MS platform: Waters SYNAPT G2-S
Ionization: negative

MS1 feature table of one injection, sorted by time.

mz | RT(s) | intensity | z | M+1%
533.834 | 849 | 4.8e2 | - | -
247.894 | 849 | 3.5e2 | - | -
507.873 | 849 | 3.3e2 | - | -
439.821 | 849 | 2.2e2 | - | -
495.843 | 849 | 2.1e2 | - | -
582.881 | 854 | 3.0e2 | - | -
452.813 | 854 | 2.4e2 | - | -
559.788 | 854 | 2.2e2 | - | -
291.866 | 854 | 1.7e2 | - | -
679.797 | 854 | 1.1e2 | - | -
440.891 | 857 | 2.4e2 | - | -
413.832 | 857 | 2.0e2 | - | -
544.823 | 857 | 1.7e2 | - | -
595.801 | 861 | 2.7e2 | - | -
197.902 | 861 | 2.1e2 | - | -
597.777 | 865 | 2.4e2 | - | -
117.929 | 865 | 2.0e2 | - | -
479.775 | 869 | 2.4e2 | - | -
618.792 | 874 | 2.0e2 | - | -
